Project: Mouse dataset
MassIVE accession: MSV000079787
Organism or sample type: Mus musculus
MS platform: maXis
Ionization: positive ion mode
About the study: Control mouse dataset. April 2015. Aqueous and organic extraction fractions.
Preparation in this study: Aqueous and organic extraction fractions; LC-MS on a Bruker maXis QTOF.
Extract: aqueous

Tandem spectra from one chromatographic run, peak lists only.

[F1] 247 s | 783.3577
102.0534 447
129.1028 999
226.1167 719
244.1320 660
262.1412 599
263.1330 405
407.1626 370
669.3168 374
680.3578 365
783.3618 896

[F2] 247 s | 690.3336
120.0820 174
129.0992 127
136.0768 103
213.1224 999
214.1259 147
311.1052 111
326.2096 98
329.1174 177
385.2172 84
442.1967 106

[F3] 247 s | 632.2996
129.1000 632
133.0620 455
206.1197 813
215.1388 455
277.1853 999
327.1329 543
378.1341 546
614.2911 511
630.3404 481
632.3021 597

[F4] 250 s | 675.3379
129.1027 999
182.0815 248
183.1465 217
213.0885 229
213.1213 259
226.1182 220
631.2402 468
658.2852 261
675.3328 268
675.3409 290

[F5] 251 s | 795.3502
185.0539 439
235.1078 512
288.1181 623
298.1032 957
316.1122 999
419.1606 447
445.1697 659
463.1810 447
532.2028 896
533.2001 493

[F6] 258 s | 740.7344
129.1027 630
155.0804 538
180.1020 599
187.1103 484
201.1210 540
213.0867 999
230.1116 487
284.1635 718
426.2028 760
740.7354 712

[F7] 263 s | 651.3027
129.1022 228
185.0906 141
201.1207 999
213.0871 252
215.1403 125
229.1174 257
266.1149 145
331.0803 165
343.1570 152
459.1570 228

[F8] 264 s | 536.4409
129.1030 48
156.0785 67
430.3293 49
448.3417 708
449.3424 118
465.3688 163
519.4128 471
520.4170 189
521.4220 67
536.4403 999

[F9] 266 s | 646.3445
187.1084 579
200.1389 495
201.1232 712
213.0869 999
215.1024 849
229.1176 632
270.1073 444
312.1560 431
344.1435 917
426.1950 588

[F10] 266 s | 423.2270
110.0713 195
124.0743 192
129.1021 161
180.1011 999
185.0920 160
187.1069 177
191.0837 183
232.1083 150
251.1493 222
303.1695 198

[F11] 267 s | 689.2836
199.1087 210
201.1234 206
213.1234 308
227.1024 199
343.1656 559
344.1726 999
469.2503 421
565.2983 314
591.3176 329
689.2839 906

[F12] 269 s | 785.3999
132.0833 755
136.0734 192
213.1237 252
288.1393 505
387.2053 946
388.2096 195
399.2010 236
545.2891 358
573.2839 999
574.2846 274

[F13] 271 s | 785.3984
132.0836 999
213.1252 557
288.1401 641
387.2042 896
388.2038 490
529.2970 254
545.2874 360
573.2858 515
574.2856 466
785.4052 398

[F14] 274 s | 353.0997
137.0427 527
137.0928 383
157.0942 289
164.1069 431
208.0896 282
211.1455 349
267.0983 556
334.2106 306
351.1902 330
353.0954 999

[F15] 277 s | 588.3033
101.0706 482
120.0814 745
129.0658 438
129.1018 999
155.0800 448
169.1371 491
201.1247 504
226.1197 463
240.0966 858
244.1307 440

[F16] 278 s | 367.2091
153.0939 194
191.0918 177
193.1166 231
229.1151 214
232.1367 181
285.1726 189
289.1870 188
337.2469 181
365.2062 178
367.2051 999

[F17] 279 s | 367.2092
147.1143 198
173.1353 181
181.0826 163
193.1204 215
215.1370 176
249.1336 261
306.1362 231
348.2193 225
365.1916 226
367.2080 999

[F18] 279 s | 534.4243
156.0739 125
167.0742 141
180.0996 142
386.1825 130
446.3328 133
447.3264 132
517.3974 212
519.4186 203
532.2676 142
534.4233 999

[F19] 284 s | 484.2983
110.0703 534
120.0781 391
156.0785 516
187.1051 289
345.1387 358
349.1353 296
438.2887 304
439.2920 265
482.2805 502
484.3014 999

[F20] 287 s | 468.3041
110.0710 203
149.1304 79
156.0762 452
285.1569 211
343.1634 300
344.1730 999
345.1748 187
420.2828 69
466.2866 219
468.3035 161

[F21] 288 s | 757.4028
120.0824 353
129.1003 506
213.1231 462
245.1323 467
289.0823 373
346.1043 999
431.1964 331
459.1904 436
478.7825 410
744.4697 360

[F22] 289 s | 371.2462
105.0682 282
184.1147 230
211.1450 243
223.1243 205
289.1496 329
290.1796 269
310.1810 235
325.1998 237
352.2454 299
369.2278 999

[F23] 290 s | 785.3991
132.0834 521
213.1234 353
288.1361 442
387.2058 999
388.2085 256
399.2030 130
545.2853 197
573.2842 722
574.2872 257
785.4012 201

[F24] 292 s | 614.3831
392.2878 49
445.3447 51
463.3630 48
499.3909 89
516.4127 471
517.4107 189
534.4258 999
535.4269 401
536.4332 84
614.3804 54

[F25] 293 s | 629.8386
104.0532 476
173.1295 691
183.1113 408
185.0922 380
201.1237 788
213.0869 835
228.1343 397
314.1556 375
441.1983 999
464.2566 918

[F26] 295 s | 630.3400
120.0776 514
130.0832 388
180.1024 456
201.1229 999
213.0882 521
464.2635 739
464.7522 446
548.4358 381
628.2889 386
628.3382 381

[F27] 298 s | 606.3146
120.0798 260
206.1174 616
277.1917 297
331.1664 200
359.1591 999
424.2589 665
442.2697 224
466.2295 200
591.3108 190
606.3105 231

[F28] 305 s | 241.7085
105.0687 916
119.0839 795
131.0854 758
143.0863 999
147.1160 704
157.1002 989
159.1178 747
185.1318 722
213.1652 672
239.1761 836

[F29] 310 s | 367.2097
112.1111 143
145.0968 163
174.0869 140
180.0976 205
197.1291 301
263.1313 146
276.1971 290
289.1756 156
303.2061 208
367.2081 999

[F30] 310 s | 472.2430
124.0759 50
166.0849 34
168.0664 67
180.1010 999
181.1046 161
185.1275 34
303.1700 157
347.1604 188
348.1648 66
472.2393 36

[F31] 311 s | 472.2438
124.0732 45
168.0654 59
171.1174 42
180.1012 999
181.1056 144
199.1456 36
303.1700 147
304.1734 67
347.1599 270
348.1610 65

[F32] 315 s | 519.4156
105.0716 108
133.1017 105
147.1178 138
163.1111 161
201.1346 109
432.3412 112
448.3373 355
449.3539 140
502.4302 322
519.4160 999

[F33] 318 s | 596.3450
343.1652 440
344.1709 999
345.1760 559
346.1783 99
468.2473 196
469.2534 213
470.2619 290
471.2657 118
593.3301 229
594.3342 335

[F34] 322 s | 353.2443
120.0814 608
131.0862 463
145.1004 780
157.0995 999
159.1168 645
161.1298 513
223.1404 523
234.0913 446
256.1524 459
351.2124 564

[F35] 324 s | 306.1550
107.0714 40
120.0798 60
121.0891 54
137.0559 44
162.0891 82
179.1302 69
180.1020 999
181.1038 103
194.1182 38
290.2112 186

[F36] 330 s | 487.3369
105.0686 534
145.0998 490
147.1146 656
159.1161 999
162.1104 725
173.1325 708
175.1453 650
185.1319 582
187.1481 526
201.1627 812

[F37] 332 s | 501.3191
145.0997 971
147.1163 744
159.1148 803
173.1323 999
175.1464 483
185.1334 756
201.1606 490
229.1582 504
466.3405 895
484.3485 738

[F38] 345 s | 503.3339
133.0998 768
147.1163 937
159.1165 957
161.1337 836
171.1139 904
173.1311 828
175.1474 999
185.1344 990
187.1479 757
189.1670 759

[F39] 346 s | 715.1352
120.0803 900
129.1008 982
185.0927 686
213.0872 525
260.1955 518
279.1850 629
284.0851 501
298.1766 999
341.1481 555
557.3627 915

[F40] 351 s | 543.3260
159.1179 53
184.0706 217
411.2202 114
429.2323 69
430.2382 55
445.2258 57
447.2386 96
527.1976 187
541.3007 91
543.3280 999

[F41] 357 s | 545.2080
184.0717 198
355.2614 190
411.2187 242
428.3537 220
429.2315 329
445.3789 999
446.3799 418
509.1887 185
527.1949 396
545.2032 186

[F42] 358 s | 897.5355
245.1525 24
247.1689 25
355.2623 539
356.2641 163
371.2578 28
373.2733 999
374.2763 252
375.2766 42
389.2676 26
391.2815 28

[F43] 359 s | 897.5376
261.1859 28
337.2502 27
355.2623 546
356.2668 156
371.2581 49
373.2728 999
374.2749 268
375.2782 29
389.2688 24
391.2840 38

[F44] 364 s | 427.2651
133.0989 196
145.1010 202
185.1295 216
207.1361 173
227.1764 177
299.1991 189
353.2483 377
354.2506 205
355.2617 306
427.2670 999

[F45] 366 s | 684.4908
206.1184 105
353.2298 125
355.2584 87
622.0192 80
629.4150 84
665.4367 87
666.4785 153
667.4688 144
668.4670 94
684.4919 999

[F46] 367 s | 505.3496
159.1146 913
173.1311 647
175.1473 557
187.1478 902
199.1489 687
213.1627 677
245.1515 685
247.1669 659
355.2609 999
451.3192 708

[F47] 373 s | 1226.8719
337.2520 52
355.2641 671
356.2666 182
373.2749 999
374.2774 241
375.2804 37
391.2845 181
392.2878 50
409.2958 44
817.5817 58

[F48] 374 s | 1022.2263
337.2516 100
355.2632 967
356.2659 262
357.2690 40
373.2740 999
374.2757 298
375.2794 38
391.2831 170
392.2847 55
817.5788 50

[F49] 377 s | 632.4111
355.2617 999
356.2681 345
373.2742 258
429.2345 246
431.2751 262
447.2411 439
448.2444 234
465.2530 525
466.2593 262
632.4052 389

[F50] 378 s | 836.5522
355.2629 310
356.2675 90
373.2733 240
429.2607 658
430.2638 178
431.2758 999
432.2782 186
447.2682 117
632.4081 109
632.9103 91

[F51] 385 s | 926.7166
237.1477 85
355.2618 70
373.2738 79
453.2973 80
465.2989 72
483.3094 87
501.3191 103
517.3157 89
924.7069 62
926.7174 999

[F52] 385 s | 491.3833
159.1149 659
175.1451 604
233.1950 833
394.3087 870
411.3401 782
428.3169 829
446.3596 598
455.3618 999
464.3665 917
465.3770 868

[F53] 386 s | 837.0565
355.2628 28
373.2733 16
429.2597 42
431.2770 999
432.2795 171
449.2870 17
632.4113 206
632.9135 150
633.4144 66
633.9169 27

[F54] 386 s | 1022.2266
159.1162 27
337.2519 80
355.2635 629
356.2662 184
373.2741 999
374.2763 227
375.2788 34
391.2842 604
392.2868 164
817.5776 61

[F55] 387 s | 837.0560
355.2605 30
373.2727 19
429.2608 50
431.2766 999
432.2792 183
449.2856 16
632.4111 185
632.9123 150
633.4150 79
633.9143 21

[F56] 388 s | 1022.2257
159.1169 38
337.2516 104
355.2632 735
356.2661 195
373.2733 999
374.2762 269
375.2791 41
391.2838 582
392.2878 171
817.5743 43

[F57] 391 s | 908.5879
339.2653 63
355.2638 64
431.2770 84
464.2815 999
465.2848 338
466.2834 72
482.2924 139
483.2946 76
500.3042 140
501.3106 91

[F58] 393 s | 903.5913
373.2751 58
429.2608 241
431.2757 999
432.2769 280
433.2776 61
464.2822 100
473.3233 91
495.3054 165
496.3068 105
497.3160 103

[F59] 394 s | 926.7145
355.2599 66
373.2725 72
453.2946 56
473.3246 54
481.2987 49
499.3024 61
517.3148 55
522.2814 71
924.7012 775
926.7152 999

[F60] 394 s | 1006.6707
439.3168 116
467.3118 240
485.3263 250
908.7044 885
909.7048 386
910.7101 136
924.6893 113
926.7136 999
927.7228 677
928.7258 193

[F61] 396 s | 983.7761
447.3658 19
456.3716 17
464.2787 16
492.3850 25
511.3020 22
519.4146 86
520.4132 48
522.8203 13
981.4713 16
983.7758 999

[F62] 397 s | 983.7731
438.3570 20
447.3612 17
457.3726 18
483.3888 20
492.3905 44
492.8910 38
511.3016 19
519.4147 74
520.4171 27
983.7740 999

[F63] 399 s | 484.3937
133.1003 611
135.1151 688
149.0943 827
159.1167 995
161.1313 860
175.1469 626
185.1322 950
187.1482 999
201.1641 676
217.1569 681

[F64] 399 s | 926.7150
337.2502 44
355.2625 165
373.2716 151
453.2999 50
481.2873 53
499.3074 86
500.3091 40
923.6986 68
924.7001 563
926.7169 999

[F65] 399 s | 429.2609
134.0251 216
134.0625 128
145.0997 125
149.1319 168
161.1317 159
253.1889 169
285.1766 148
356.2674 175
427.2497 158
429.2600 999

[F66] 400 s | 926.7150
355.2639 132
373.2728 38
374.2745 33
453.3029 45
481.2899 34
499.3036 54
922.6879 39
923.6849 56
924.7017 346
926.7192 999

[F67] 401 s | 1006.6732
129.0983 61
373.2706 85
599.3522 92
908.7064 735
909.7081 493
910.7103 122
911.7107 58
926.7188 999
927.7182 668
928.7287 184

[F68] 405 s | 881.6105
355.2627 502
356.2662 147
373.2733 999
374.2760 357
409.3060 96
427.3198 136
437.3049 176
455.3134 145
473.3243 299
474.3278 87

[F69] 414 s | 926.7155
355.2622 235
356.2661 67
373.2715 154
374.2767 28
453.2992 36
471.3080 27
499.3031 24
517.3152 41
924.7003 358
926.7175 999

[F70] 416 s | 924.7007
355.2629 63
356.2670 16
373.2747 43
413.2663 17
471.3102 14
906.6917 13
907.7061 13
908.6929 12
922.6887 12
924.7010 999

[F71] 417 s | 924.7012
355.2598 34
373.2735 28
374.2768 10
430.3247 10
471.3056 11
906.6924 13
907.7010 20
908.7041 19
922.6937 16
924.7025 999

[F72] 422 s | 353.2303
119.0848 165
143.0838 132
147.1146 128
157.0979 149
185.1297 128
205.1012 105
227.1807 187
229.1167 107
254.2006 179
353.2271 999

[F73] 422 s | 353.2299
107.0880 131
119.0851 161
133.1010 154
145.0986 169
147.1147 148
157.1010 134
159.1155 180
175.1465 134
199.1465 138
353.2300 999

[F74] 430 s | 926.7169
357.2799 6
457.3727 6
906.6970 13
907.6779 9
908.6993 20
909.7061 10
910.7130 6
923.6974 7
924.7037 121
926.7179 999

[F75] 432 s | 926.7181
448.3414 9
908.7108 19
909.7099 18
910.7150 6
924.7064 32
926.7195 999

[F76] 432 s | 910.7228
355.2675 16
357.2756 18
413.2655 18
471.3122 18
482.8356 15
890.6875 24
891.7148 21
892.7179 20
908.7053 127
910.7233 999

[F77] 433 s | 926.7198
908.7097 10
909.7107 8
924.7070 6
926.7208 999

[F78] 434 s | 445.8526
149.1318 682
152.0548 678
159.1164 909
199.1488 725
215.1813 607
227.1441 627
253.1949 999
271.2062 792
410.3322 835
443.2850 815

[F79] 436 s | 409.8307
114.0899 706
147.1137 999
161.1301 622
175.1474 537
348.2928 518
377.3227 509
385.1852 886
391.3434 473
393.3451 501
408.3060 830

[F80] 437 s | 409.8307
109.0975 898
119.0874 633
133.1007 999
161.1322 851
171.1106 707
199.1471 718
269.1425 638
385.1860 681
407.2343 643
408.3078 696

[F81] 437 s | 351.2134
121.0959 104
173.1371 110
209.1445 136
218.1474 266
240.1455 135
249.1586 193
253.1301 121
262.1459 143
335.1484 106
351.2122 999

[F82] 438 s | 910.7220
357.2748 10
432.3393 12
448.3407 10
517.3546 10
523.3000 11
892.7167 16
893.7150 11
907.7068 9
908.7076 67
910.7227 999

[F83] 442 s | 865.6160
193.1574 52
339.2672 140
357.2783 999
358.2814 269
375.2883 108
437.3036 180
438.3031 56
455.3143 193
456.3163 74
473.3228 62

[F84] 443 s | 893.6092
355.2621 219
357.2773 923
358.2809 220
373.2734 220
437.3022 287
455.3147 552
456.3175 210
483.3087 592
501.3198 999
502.3216 286

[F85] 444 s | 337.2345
109.0957 142
147.1168 135
149.0968 235
173.1326 153
215.1027 166
243.1305 139
247.1335 156
256.1392 155
335.2186 214
337.2319 999

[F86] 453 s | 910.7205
391.2901 33
411.2498 54
413.2658 225
414.2652 45
523.3011 50
890.7085 56
891.6915 51
892.7007 51
908.7067 999
910.7213 806

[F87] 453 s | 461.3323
105.0692 159
135.1163 193
145.1010 196
175.1460 154
177.1623 192
271.2042 237
394.2917 157
424.3064 159
429.2380 173
461.3328 999

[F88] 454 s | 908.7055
355.2631 23
367.3053 24
391.2837 31
413.2635 30
515.3286 43
517.3489 44
890.6992 91
891.6988 26
906.6827 67
908.7056 999

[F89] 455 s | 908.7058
189.1597 27
391.2828 30
413.2617 27
515.3293 45
517.3461 25
890.6976 44
891.6974 51
892.7142 25
906.6929 49
908.7076 999

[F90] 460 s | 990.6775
142.0239 61
892.7147 681
893.7135 563
894.7178 155
908.7064 101
909.7147 68
910.7231 999
911.7265 588
912.7315 189
990.6738 169

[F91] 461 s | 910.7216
373.2765 23
404.3235 26
413.2676 44
449.3318 28
523.2997 45
890.6959 56
891.7012 45
892.7195 47
908.7075 474
910.7213 999

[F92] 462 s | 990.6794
507.3106 65
514.8124 53
892.7134 736
893.7139 490
894.7180 101
908.6970 54
910.7239 999
911.7253 597
912.7277 196
990.6904 137

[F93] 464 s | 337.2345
147.1166 260
158.0560 132
173.1341 146
205.0926 129
212.1523 130
225.1513 152
234.1475 149
247.1553 136
264.1350 128
337.2366 999

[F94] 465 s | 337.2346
180.0965 250
185.1302 166
189.1624 160
203.9936 196
234.1633 167
241.1275 235
246.1246 216
255.1304 173
256.1624 169
337.2337 999

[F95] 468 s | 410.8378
107.0899 547
135.1162 999
149.1295 825
161.1324 605
177.0532 668
355.2665 731
357.2806 884
378.3332 578
395.2867 878
409.2572 615

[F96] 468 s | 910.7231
357.2784 7
413.2682 8
432.3417 11
437.1912 25
438.1976 7
892.7145 15
893.7178 11
894.7207 6
908.7108 73
910.7241 999

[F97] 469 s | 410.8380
131.0834 507
133.0976 431
147.1159 622
161.1333 398
177.1652 543
207.1443 434
324.2965 452
357.2770 999
408.2392 521
409.2578 565

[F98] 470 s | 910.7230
432.3499 6
437.1954 9
892.7110 14
893.7137 13
908.7070 36
910.7245 999

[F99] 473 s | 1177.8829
339.2683 100
357.2812 999
358.2830 506
359.2853 53
375.2902 357
376.2926 76
393.2999 38
767.5807 46
785.5934 288
786.5955 166

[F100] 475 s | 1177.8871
339.2686 216
357.2816 999
358.2840 842
359.2862 96
375.2909 667
376.2928 159
767.5805 89
785.5924 329
786.5962 276
787.5972 71
